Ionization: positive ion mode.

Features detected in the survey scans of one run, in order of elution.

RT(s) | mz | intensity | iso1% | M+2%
841 | 140.466 | 6.1e0 | - | -
842 | 101.509 | 1.5e1 | - | -
842 | 114.017 | 1.2e1 | - | -
842 | 531.377 | 8.1e0 | - | -
842 | 112.971 | 7.8e0 | - | -
842 | 158.959 | 1.7e1 | - | -
842 | 466.413 | 1.2e1 | - | -
843 | 142.991 | 2.4e1 | - | -
843 | 804.574 | 8.2e0 | - | -
843 | 112.518 | 4.1e1 | - | -
843 | 790.579 | 2.1e1 | - | -
843 | 338.346 | 8.1e0 | - | -
843 | 605.567 | 7.1e0 | - | -
843 | 636.653 | 6.1e0 | - | -
844 | 188.984 | 6.4e0 | - | -
845 | 223.986 | 3.5e1 | - | -
845 | 137.966 | 1.6e1 | - | -
845 | 377.323 | 8.1e0 | - | -
845 | 751.512 | 1.1e1 | - | -
845 | 163.992 | 8.1e0 | - | -
846 | 144.983 | 2.0e1 | - | -
846 | 246.883 | 7.1e0 | - | -
846 | 223.990 | 3.3e1 | - | -
847 | 113.516 | 8.2e0 | - | -
847 | 707.476 | 8.1e0 | - | -
847 | 101.963 | 7.9e0 | - | -
848 | 101.071 | 2.1e1 | - | -
848 | 335.279 | 7.9e0 | - | -
848 | 145.955 | 3.0e1 | - | -
848 | 178.991 | 1.1e1 | - | -
848 | 224.994 | 9.1e0 | - | -
848 | 550.534 | 8.1e0 | - | -
849 | 186.977 | 4.4e1 | - | -
849 | 279.230 | 2.9e1 | - | -
849 | 256.912 | 1.7e1 | - | -
850 | 165.987 | 2.5e1 | - | -
850 | 293.883 | 9.1e0 | - | -
850 | 154.965 | 1.4e1 | - | -
850 | 146.983 | 9.1e0 | - | -
851 | 284.915 | 2.9e1 | - | -
851 | 244.884 | 1.4e1 | - | -
851 | 492.445 | 1.3e1 | - | -
851 | 632.607 | 8.1e0 | - | -
851 | 167.986 | 7.1e0 | - | -
851 | 241.882 | 4.3e1 | - | -
851 | 245.880 | 3.0e1 | - | -
851 | 140.961 | 1.3e1 | - | -
851 | 574.550 | 6.2e0 | - | -
852 | 125.967 | 1.5e1 | - | -
852 | 158.960 | 1.4e1 | - | -
852 | 490.432 | 7.1e0 | - | -
852 | 128.954 | 8.1e0 | - | -
853 | 384.185 | 1.2e1 | - | -
853 | 582.613 | 9.1e0 | - | -
853 | 546.494 | 7.1e0 | - | -
853 | 145.955 | 3.8e1 | - | -
853 | 531.406 | 3.6e1 | - | -
854 | 115.965 | 3.6e1 | - | -
854 | 223.985 | 3.2e1 | - | -
854 | 113.963 | 2.8e1 | - | -
854 | 711.476 | 2.6e1 | - | -
854 | 101.072 | 2.0e1 | - | -
854 | 549.419 | 1.5e1 | - | -
854 | 728.472 | 8.1e0 | - | -
854 | 476.422 | 6.1e0 | - | -
854 | 114.013 | 1.3e1 | - | -
854 | 103.957 | 1.0e1 | - | -
854 | 454.425 | 1.0e1 | - | -
855 | 100.955 | 9.2e0 | - | -
855 | 662.628 | 6.1e0 | - | -
855 | 113.967 | 2.8e1 | - | -
855 | 142.988 | 2.4e1 | - | -
855 | 167.989 | 8.1e0 | - | -
856 | 286.901 | 1.7e1 | - | -
856 | 562.524 | 9.3e0 | - | -
856 | 141.958 | 4.5e1 | - | -
856 | 377.325 | 9.1e0 | - | -
856 | 274.896 | 7.7e0 | - | -
856 | 580.568 | 7.1e0 | - | -
856 | 149.020 | 7.1e0 | - | -
857 | 183.964 | 9.1e0 | - | -
857 | 140.468 | 6.1e0 | - | -
858 | 182.964 | 5.3e1 | - | -
858 | 101.067 | 1.7e1 | - | -
858 | 138.975 | 1.7e1 | - | -
858 | 733.432 | 1.1e1 | - | -
858 | 117.960 | 1.9e1 | - | -
858 | 443.327 | 1.0e1 | - | -
858 | 478.446 | 1.0e1 | - | -
859 | 137.968 | 1.7e1 | - | -
859 | 526.430 | 1.7e1 | - | -
859 | 566.564 | 1.2e1 | - | -
859 | 619.437 | 8.1e0 | - | -
859 | 584.477 | 7.1e0 | - | -
859 | 256.910 | 2.0e1 | - | -
859 | 101.506 | 1.8e1 | - | -
859 | 182.187 | 1.4e1 | - | -
859 | 244.886 | 1.3e1 | - | -
860 | 620.617 | 1.0e1 | - | -
860 | 746.561 | 8.1e0 | - | -
860 | 352.308 | 7.7e0 | - | -
860 | 505.452 | 6.9e0 | - | -
861 | 137.962 | 1.6e1 | - | -
861 | 452.405 | 1.2e1 | - | -
861 | 102.090 | 8.1e0 | - | -
861 | 158.961 | 2.3e1 | - | -
861 | 604.577 | 1.0e1 | - | -
861 | 588.544 | 6.4e0 | - | -
862 | 506.468 | 1.0e1 | - | -
862 | 470.474 | 8.1e0 | - | -
862 | 574.547 | 8.1e0 | - | -
862 | 156.991 | 1.4e1 | - | -
862 | 100.958 | 1.0e1 | - | -
862 | 429.298 | 7.1e0 | - | -
863 | 552.553 | 9.2e0 | - | -
863 | 113.015 | 4.5e1 | - | -
863 | 102.086 | 9.5e0 | - | -
864 | 580.583 | 1.6e1 | - | -
864 | 578.557 | 1.1e1 | - | -
864 | 508.483 | 9.1e0 | - | -
865 | 593.576 | 7.1e0 | - | -
865 | 536.514 | 1.3e1 | - | -
865 | 590.559 | 1.2e1 | - | -
865 | 114.017 | 9.1e0 | - | -
866 | 113.962 | 2.8e1 | - | -
866 | 165.990 | 2.1e1 | - | -
866 | 576.536 | 1.5e1 | - | -
866 | 662.638 | 6.1e0 | - | -
866 | 186.979 | 5.0e1 | - | -
866 | 245.879 | 3.3e1 | - | -
866 | 552.540 | 1.1e1 | - | -
866 | 178.990 | 9.1e0 | - | -
866 | 378.343 | 8.1e0 | - | -
867 | 570.492 | 1.2e1 | - | -
867 | 530.443 | 8.1e0 | - | -
867 | 618.598 | 1.3e1 | - | -
868 | 518.455 | 1.1e1 | - | -
868 | 140.949 | 7.1e0 | - | -
868 | 103.955 | 9.1e0 | - | -
868 | 188.976 | 7.1e0 | - | -
869 | 644.590 | 6.4e0 | - | -
869 | 223.989 | 3.7e1 | - | -
869 | 144.986 | 2.0e1 | - | -
869 | 478.446 | 1.3e1 | - | -
869 | 153.959 | 1.1e1 | - | -
869 | 285.906 | 9.1e0 | - | -
869 | 464.421 | 8.1e0 | - | -
869 | 457.337 | 6.9e0 | - | -
870 | 480.450 | 1.6e1 | - | -
870 | 369.176 | 1.4e1 | - | -
870 | 490.438 | 1.1e1 | - | -
870 | 621.642 | 7.1e0 | - | -
871 | 117.965 | 1.5e1 | - | -
871 | 506.469 | 1.4e1 | - | -
871 | 715.188 | 8.1e0 | - | -
871 | 165.987 | 2.2e1 | - | -
871 | 620.606 | 1.6e1 | - | -
871 | 256.909 | 1.6e1 | - | -
872 | 241.886 | 3.8e1 | - | -
872 | 580.577 | 2.2e1 | - | -
872 | 113.966 | 2.0e1 | - | -
872 | 562.517 | 1.2e1 | - | -
872 | 608.602 | 1.1e1 | 64 | -
872 | 445.318 | 6.3e0 | - | -
873 | 284.911 | 3.4e1 | - | -
873 | 534.494 | 1.8e1 | - | -
873 | 540.539 | 1.2e1 | - | -
873 | 147.946 | 6.9e0 | - | -
873 | 101.506 | 2.0e1 | - | -
873 | 511.512 | 8.8e0 | - | -
874 | 101.007 | 1.7e1 | - | -
874 | 156.994 | 1.2e1 | - | -
874 | 565.535 | 9.1e0 | - | -
874 | 644.607 | 8.1e0 | - | -
874 | 466.431 | 1.4e1 | - | -
874 | 443.317 | 1.2e1 | - | -
875 | 245.876 | 3.1e1 | - | -
875 | 109.517 | 1.0e1 | - | -
875 | 115.960 | 3.3e1 | - | -
875 | 576.548 | 1.5e1 | - | -
875 | 532.488 | 1.3e1 | - | -
875 | 240.877 | 8.1e0 | - | -
876 | 442.444 | 1.2e1 | - | -
876 | 622.629 | 1.0e1 | - | -
876 | 600.539 | 9.1e0 | - | -
876 | 424.376 | 9.1e0 | - | -
876 | 610.626 | 7.1e0 | - | -
876 | 494.469 | 1.8e1 | - | -
876 | 480.446 | 1.7e1 | - | -
876 | 338.336 | 1.3e1 | - | -
877 | 466.439 | 1.7e1 | - | -
877 | 156.987 | 1.4e1 | - | -
877 | 544.484 | 1.1e1 | - | -
878 | 186.979 | 3.8e1 | - | -
878 | 256.260 | 2.8e1 | - | -
878 | 413.267 | 9.4e0 | - | -
878 | 101.507 | 1.5e1 | - | -
878 | 550.521 | 1.4e1 | - | -
879 | 241.882 | 3.4e1 | - | -
879 | 110.020 | 2.9e1 | - | -
879 | 113.965 | 2.1e1 | - | -
879 | 153.964 | 1.0e1 | - | -
879 | 125.968 | 1.1e1 | - | -
879 | 545.488 | 7.1e0 | - | -
880 | 165.984 | 1.9e1 | - | -
880 | 532.488 | 1.6e1 | - | -
880 | 522.508 | 1.6e1 | - | -
880 | 638.663 | 1.0e1 | 70 | -
880 | 109.517 | 8.3e0 | - | -
880 | 293.883 | 6.1e0 | - | -
881 | 245.879 | 3.5e1 | - | -
881 | 654.323 | 1.9e1 | - | -
881 | 483.463 | 1.2e1 | - | -
881 | 583.598 | 1.0e1 | - | -
881 | 574.528 | 9.1e0 | - | -
881 | 616.577 | 8.6e0 | - | -
882 | 101.071 | 3.4e1 | - | -
882 | 141.952 | 2.9e1 | - | -
882 | 466.261 | 1.1e1 | - | -
882 | 422.380 | 7.4e0 | - | -
882 | 578.560 | 2.0e1 | - | -
882 | 394.351 | 8.1e0 | - | -
882 | 589.531 | 7.1e0 | - | -
883 | 562.519 | 1.9e1 | - | -
883 | 546.497 | 1.6e1 | - | -
883 | 178.989 | 1.1e1 | - | -
883 | 642.604 | 1.0e1 | - | -
883 | 927.225 | 7.1e0 | - | -
883 | 142.991 | 2.8e1 | - | -
883 | 552.533 | 2.1e1 | - | -
883 | 101.006 | 1.1e1 | - | -
883 | 619.595 | 1.0e1 | - | -
883 | 182.202 | 7.2e0 | - | -
883 | 160.979 | 7.1e0 | - | -
883 | 631.610 | 7.1e0 | - | -
884 | 644.601 | 1.5e1 | - | -
884 | 156.991 | 1.3e1 | - | -
884 | 101.968 | 8.1e0 | - | -
885 | 284.914 | 4.1e1 | - | -
885 | 532.479 | 1.7e1 | - | -
885 | 291.891 | 1.1e1 | - | -
885 | 522.493 | 2.5e1 | - | -
885 | 510.497 | 2.4e1 | - | -
885 | 520.486 | 2.2e1 | - | -
885 | 165.993 | 2.0e1 | - | -
885 | 244.892 | 1.8e1 | - | -
886 | 447.246 | 4.2e1 | - | -
886 | 115.965 | 3.5e1 | - | -
886 | 144.983 | 1.8e1 | - | -
886 | 534.493 | 1.7e1 | - | -
886 | 554.540 | 1.7e1 | - | -
886 | 158.963 | 1.5e1 | - | -
886 | 644.613 | 1.0e1 | - | -
886 | 650.647 | 1.3e1 | - | -
886 | 147.945 | 7.1e0 | - | -
886 | 572.520 | 7.1e0 | - | -
887 | 624.642 | 1.7e1 | - | -
887 | 518.467 | 1.5e1 | - | -
887 | 569.585 | 1.3e1 | - | -
887 | 285.908 | 1.0e1 | - | -
887 | 531.368 | 7.1e0 | - | -
887 | 562.535 | 2.2e1 | - | -
887 | 604.579 | 2.1e1 | - | -
887 | 311.250 | 1.6e1 | - | -
887 | 526.521 | 1.4e1 | - | -
887 | 494.790 | 1.4e1 | - | -
887 | 224.987 | 9.1e0 | - | -
888 | 186.981 | 4.3e1 | - | -
888 | 182.187 | 1.5e1 | - | -
888 | 284.910 | 4.5e1 | - | -
888 | 505.250 | 1.6e1 | - | -
888 | 533.487 | 1.5e1 | - | -
888 | 646.615 | 1.3e1 | - | -
888 | 544.480 | 1.2e1 | - | -
888 | 582.590 | 1.2e1 | - | -
889 | 141.956 | 5.2e1 | - | -
889 | 465.258 | 4.3e1 | - | -
889 | 593.586 | 1.4e1 | - | -
889 | 594.601 | 2.5e1 | 48 | 55
889 | 592.569 | 2.4e1 | - | -
889 | 715.187 | 9.1e0 | - | -
890 | 618.591 | 2.2e1 | - | -
890 | 634.624 | 1.8e1 | - | -
890 | 498.497 | 1.8e1 | - | -
890 | 539.187 | 1.8e1 | - | -
890 | 547.494 | 7.1e0 | - | -
890 | 100.009 | 2.9e1 | - | -
890 | 102.088 | 1.2e1 | - | -
890 | 628.558 | 9.1e0 | - | -
890 | 341.896 | 9.1e0 | - | -
891 | 241.883 | 4.8e1 | - | -
891 | 578.568 | 2.2e1 | - | -
891 | 113.511 | 1.3e1 | - | -
891 | 505.242 | 1.2e1 | - | -
891 | 611.637 | 1.1e1 | - | -
891 | 311.256 | 1.1e1 | - | -
891 | 652.673 | 9.0e0 | - | -
891 | 291.890 | 9.1e0 | - | -
891 | 555.565 | 9.1e0 | - | -
891 | 448.256 | 9.1e0 | - | -
891 | 575.521 | 7.1e0 | - | -
892 | 286.906 | 2.6e1 | - | -
892 | 453.792 | 2.5e1 | - | -
892 | 662.650 | 1.4e1 | - | -
892 | 619.590 | 1.0e1 | - | -
892 | 567.555 | 9.1e0 | - | -
892 | 352.178 | 8.1e0 | - | -
892 | 215.893 | 8.1e0 | - | -
892 | 522.498 | 3.0e1 | - | -
892 | 562.531 | 2.6e1 | - | -
892 | 137.966 | 1.3e1 | - | -
892 | 495.469 | 1.2e1 | - | -
892 | 182.194 | 1.0e1 | - | -
893 | 506.467 | 3.2e1 | - | -
893 | 101.509 | 2.3e1 | - | -
893 | 247.873 | 1.3e1 | - | -
893 | 102.127 | 1.0e1 | - | -
893 | 124.968 | 1.0e1 | - | -
893 | 532.492 | 1.9e1 | - | -
893 | 582.588 | 1.4e1 | - | -
893 | 167.981 | 1.4e1 | - | -
893 | 518.474 | 1.3e1 | - | -
893 | 509.482 | 1.3e1 | - | -
893 | 154.967 | 9.1e0 | - | -
893 | 637.302 | 9.1e0 | - | -
893 | 274.907 | 7.1e0 | - | -
894 | 508.487 | 2.9e1 | - | -
894 | 256.908 | 2.5e1 | - | -
894 | 530.473 | 1.3e1 | - | -
894 | 146.984 | 1.1e1 | - | -
894 | 583.619 | 9.1e0 | - | -
894 | 584.621 | 9.1e0 | - | -
894 | 393.815 | 7.1e0 | - | -
895 | 526.522 | 1.7e1 | - | -
896 | 524.512 | 2.5e1 | - | -
896 | 642.581 | 8.1e0 | - | -
896 | 213.894 | 6.8e0 | - | -
896 | 554.561 | 3.0e1 | - | -
896 | 114.014 | 1.9e1 | - | -
896 | 574.519 | 1.6e1 | - | -
896 | 465.253 | 1.6e1 | - | -
896 | 537.515 | 1.3e1 | - | -
897 | 223.989 | 5.3e1 | - | -
897 | 564.549 | 3.0e1 | - | -
897 | 576.548 | 2.3e1 | - | -
897 | 108.515 | 7.8e0 | - | -
897 | 520.492 | 2.5e1 | - | -
897 | 623.645 | 1.7e1 | - | -
897 | 490.445 | 1.1e1 | - | -
898 | 241.884 | 4.8e1 | - | -
898 | 580.576 | 3.6e1 | - | -
898 | 101.506 | 3.2e1 | - | -
898 | 103.958 | 1.1e1 | - | -
898 | 540.434 | 7.1e0 | - | -
898 | 550.533 | 3.1e1 | - | -
898 | 523.511 | 1.3e1 | - | -
898 | 380.341 | 1.1e1 | - | -
898 | 422.383 | 9.1e0 | - | -
898 | 110.518 | 8.1e0 | - | -
899 | 570.493 | 1.4e1 | - | -
899 | 559.494 | 1.1e1 | - | -
899 | 676.698 | 9.1e0 | - | -
899 | 631.580 | 7.4e0 | - | -
899 | 548.516 | 3.4e1 | - | -
899 | 620.605 | 2.7e1 | - | -
899 | 356.827 | 1.0e1 | - | -
900 | 534.499 | 2.3e1 | - | -
900 | 604.587 | 2.3e1 | - | -
900 | 102.086 | 1.1e1 | - | -
900 | 156.988 | 2.4e1 | - | -
900 | 480.452 | 2.1e1 | - | -
900 | 638.649 | 1.8e1 | - | -
900 | 661.641 | 1.4e1 | - | -
901 | 496.477 | 3.2e1 | - | -
901 | 606.584 | 3.1e1 | - | -
901 | 167.987 | 1.4e1 | - | -
901 | 586.510 | 1.3e1 | - | -
901 | 690.682 | 1.6e1 | - | -
901 | 619.586 | 1.6e1 | - | -
901 | 183.968 | 1.4e1 | - | -
901 | 101.965 | 1.4e1 | - | -
901 | 549.512 | 1.4e1 | - | -
901 | 635.619 | 1.3e1 | - | -
902 | 521.483 | 2.2e1 | - | -
902 | 644.610 | 1.9e1 | - | -
902 | 577.554 | 1.4e1 | - | -
902 | 113.515 | 1.3e1 | - | -
902 | 639.145 | 7.1e0 | - | -
903 | 110.019 | 5.1e1 | - | -
903 | 117.960 | 2.9e1 | - | -
903 | 588.542 | 2.3e1 | - | -
903 | 636.640 | 2.3e1 | - | -
903 | 492.462 | 1.6e1 | - | -
903 | 102.507 | 1.6e1 | - | -
903 | 927.227 | 8.1e0 | - | -
903 | 538.530 | 3.7e1 | - | -
903 | 634.617 | 2.8e1 | - | -
903 | 100.959 | 2.3e1 | - | -
903 | 660.630 | 2.3e1 | - | -
903 | 565.544 | 1.8e1 | - | -
